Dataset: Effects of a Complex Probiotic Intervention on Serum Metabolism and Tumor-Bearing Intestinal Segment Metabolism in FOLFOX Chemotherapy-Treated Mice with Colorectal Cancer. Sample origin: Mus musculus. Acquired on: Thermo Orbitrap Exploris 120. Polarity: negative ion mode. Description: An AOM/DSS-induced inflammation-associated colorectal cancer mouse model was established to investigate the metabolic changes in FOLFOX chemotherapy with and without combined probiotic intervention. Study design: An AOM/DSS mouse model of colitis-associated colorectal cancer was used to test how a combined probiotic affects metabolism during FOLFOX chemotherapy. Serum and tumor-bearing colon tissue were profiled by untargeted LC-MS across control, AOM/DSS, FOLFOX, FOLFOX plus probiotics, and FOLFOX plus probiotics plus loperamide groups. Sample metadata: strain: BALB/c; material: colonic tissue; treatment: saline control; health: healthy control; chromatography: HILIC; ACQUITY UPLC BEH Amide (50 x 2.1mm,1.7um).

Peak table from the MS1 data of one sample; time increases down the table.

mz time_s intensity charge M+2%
305.054 92 5.8e5 - -
575.320 92 3.8e5 - -
167.033 92 3.1e5 - -
99.021 92 2.8e5 - -
242.995 92 2.6e5 - -
517.188 92 2.2e5 - -
285.170 92 1.9e5 - -
307.050 92 1.8e5 - -
72.009 92 1.8e5 - -
192.033 93 1.1e6 - -
539.343 93 6.8e5 1 -
191.078 93 6.3e5 - -
465.237 93 6.0e5 1 34
374.174 93 6.0e5 - -
437.169 93 4.9e5 - -
263.139 93 4.6e5 - -
257.042 93 3.4e5 - -
481.211 93 3.4e5 1 38
599.303 93 2.4e5 - -
519.185 93 1.6e5 - -
581.295 93 1.5e5 - -
141.980 93 1.2e6 - -
476.276 93 1.1e6 1 -
224.961 93 9.3e5 - -
112.985 93 8.7e5 - -
88.004 93 6.9e5 - -
410.150 93 6.9e5 - -
485.090 93 6.7e5 - -
111.947 93 6.6e5 - -
197.942 93 4.7e5 - -
240.935 93 4.4e5 - -
302.957 93 3.8e5 - -
318.931 93 2.9e5 - -
332.072 93 2.9e5 - -
850.645 93 2.7e5 - -
372.213 93 2.5e5 - -
952.658 93 2.5e5 - -
213.916 93 2.4e5 - -
412.147 93 2.1e5 - -
174.991 93 1.8e5 - -
851.544 93 1.7e5 - -
199.939 93 1.7e5 - -
598.323 93 1.7e5 - -
79.957 94 1.6e6 - -
261.127 94 5.0e5 - -
489.281 94 4.2e5 1 -
950.644 94 2.4e5 1 -
261.043 94 2.4e5 - -
492.294 94 2.3e5 - -
143.071 94 2.2e5 - -
219.977 94 2.0e5 - -
408.189 94 1.9e5 - -
548.270 94 1.8e5 - -
101.034 94 1.8e5 - -
213.087 94 1.4e5 - -
474.261 94 1.4e5 - -
847.642 95 1.3e6 - -
503.266 95 1.2e6 1 -
334.085 95 1.0e6 1 -
284.266 95 5.9e5 - -
114.019 95 4.0e5 - -
83.025 95 3.9e5 - -
131.034 95 3.8e5 - -
511.321 95 3.6e5 - -
585.326 95 3.3e5 1 -
155.983 95 2.9e5 - -
219.038 95 2.8e5 - -
816.573 95 2.7e5 - -
815.566 95 2.3e5 - -
492.256 95 2.3e5 - -
184.097 95 2.0e5 - -
180.077 95 1.7e5 - -
113.024 95 1.5e5 - -
117.019 95 1.5e6 - -
506.310 95 1.3e6 1 -
182.075 95 9.8e5 - -
178.050 95 8.6e5 - -
219.058 95 5.4e5 - -
591.368 95 5.0e5 1 -
241.039 95 3.9e5 - -
276.071 95 3.5e5 - -
374.124 95 3.5e5 - -
357.097 95 2.8e5 - -
268.059 95 2.7e5 - -
505.254 95 2.2e5 - -
213.066 95 2.1e5 - -
257.014 95 2.1e5 - -
910.698 95 1.7e5 - -
221.055 95 1.6e5 - -
243.037 95 1.5e5 - -
845.628 96 1.3e6 1 -
188.092 96 1.3e6 - -
871.688 96 1.3e6 1 13
874.661 96 9.6e5 1 17
375.108 96 5.0e5 - -
180.033 96 3.6e5 - -
265.084 96 2.6e5 - -
139.092 96 2.4e5 - -
202.053 96 2.3e5 - -
283.190 96 1.9e5 - -
